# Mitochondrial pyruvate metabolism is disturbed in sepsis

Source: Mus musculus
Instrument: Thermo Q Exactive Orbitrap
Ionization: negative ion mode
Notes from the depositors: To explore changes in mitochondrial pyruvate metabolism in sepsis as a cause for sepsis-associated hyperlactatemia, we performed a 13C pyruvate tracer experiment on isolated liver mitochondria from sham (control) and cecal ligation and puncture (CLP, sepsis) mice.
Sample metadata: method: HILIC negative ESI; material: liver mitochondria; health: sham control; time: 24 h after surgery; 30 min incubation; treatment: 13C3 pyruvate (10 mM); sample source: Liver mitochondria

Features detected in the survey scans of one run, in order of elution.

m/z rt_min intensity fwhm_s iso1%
89.024 9.75 6.4e6 7 -
288.119 9.75 1.4e6 13 15
130.944 9.76 8.3e6 13 -
220.982 9.76 5.5e5 12 -
94.980 9.77 5.0e6 8 -
192.988 9.77 1.6e6 12 -
108.996 9.77 1.3e6 15 -
142.047 9.77 5.6e5 10 -
304.032 9.78 6.3e5 15 -
265.118 9.79 1.3e6 43 -
172.022 9.80 8.5e6 4 -
170.042 9.80 6.2e5 10 -
75.009 9.81 9.6e6 134 -
119.035 9.81 6.7e6 30 4
105.038 9.81 4.3e6 14 -
103.031 9.81 2.7e6 14 9
99.009 9.81 1.9e6 56 -
254.024 9.82 6.9e5 10 -
147.057 9.83 1.5e6 18 -
150.067 9.83 1.4e6 17 -
147.977 9.83 7.6e5 11 -
188.016 9.83 7.5e5 11 -
172.022 9.84 1.1e7 8 2
200.016 9.84 4.0e6 10 -
216.047 9.84 1.5e6 10 -
377.226 9.84 5.5e5 10 -
223.992 9.85 2.2e6 10 -
151.070 9.85 2.2e6 16 -
149.064 9.85 1.5e6 16 -
209.977 9.85 1.3e6 12 -
173.052 9.85 7.3e5 8 -
110.985 9.86 1.5e7 7 1
115.921 9.86 1.5e7 8 -
89.024 9.86 4.7e6 8 -
352.205 9.86 6.7e5 12 -
186.006 9.88 2.2e6 12 -
349.231 9.88 8.6e5 11 -
285.028 9.88 8.6e5 8 -
130.051 9.88 5.9e5 146 -
267.975 9.88 5.9e5 13 -
232.029 9.88 5.1e5 10 -
432.133 9.89 2.3e6 12 -
265.979 9.89 1.7e6 12 -
266.977 9.89 1.1e6 11 -
205.959 9.89 5.0e5 12 -
296.984 9.91 1.3e6 12 -
432.268 9.92 6.3e5 12 -
316.033 9.93 2.1e6 10 -
187.995 9.93 1.6e6 15 -
365.153 9.93 7.0e5 11 -
202.023 9.94 2.2e6 52 -
202.011 9.94 2.0e6 13 -
265.138 9.94 6.5e5 16 -
328.986 9.95 1.1e6 31 -
297.982 9.95 9.1e5 11 -
298.979 9.95 5.9e5 9 -
380.236 9.95 7.0e6 17 13
219.000 9.95 7.4e5 50 -
205.030 9.96 5.1e5 30 -
327.988 9.97 1.1e6 26 -
364.241 9.97 5.8e5 14 -
181.045 10.01 3.7e6 6 -
89.024 10.03 3.6e6 11 -
181.045 10.08 5.8e6 4 -
199.055 10.10 6.8e6 7 -
131.035 10.10 2.6e6 5 -
181.045 10.12 6.1e6 2 2
212.074 10.12 5.5e6 11 -
217.065 10.12 3.4e6 6 -
122.045 10.13 4.1e6 12 -
131.035 10.16 2.8e6 6 -
217.065 10.17 5.3e6 3 -
138.067 10.17 2.4e6 3 -
144.006 10.17 7.6e5 18 -
89.770 10.17 5.4e5 13 -
180.041 10.17 5.2e5 23 -
101.024 10.21 4.7e6 9 -
198.052 10.21 7.0e5 19 -
199.055 10.24 1.1e7 13 -
181.045 10.24 9.1e6 15 -
116.928 10.24 7.7e6 2 -
138.067 10.24 6.5e6 4 -
217.065 10.24 5.9e6 9 -
122.045 10.24 5.8e6 11 -
161.045 10.24 4.6e6 203 -
133.050 10.24 3.4e6 193 7
131.035 10.24 3.0e6 7 -
145.050 10.24 2.8e6 8 -
231.081 10.24 2.2e6 25 -
221.037 10.24 1.4e6 21 -
189.944 10.24 1.1e6 29 -
270.081 10.24 9.7e5 42 -
162.019 10.24 9.6e5 233 -
273.037 10.24 8.7e5 15 -
169.062 10.24 8.6e5 173 -
239.047 10.24 6.7e5 16 -
207.954 10.24 5.0e5 19 -
179.035 10.24 4.8e5 26 -
398.247 10.25 8.9e5 26 17
259.021 10.26 7.5e5 17 -
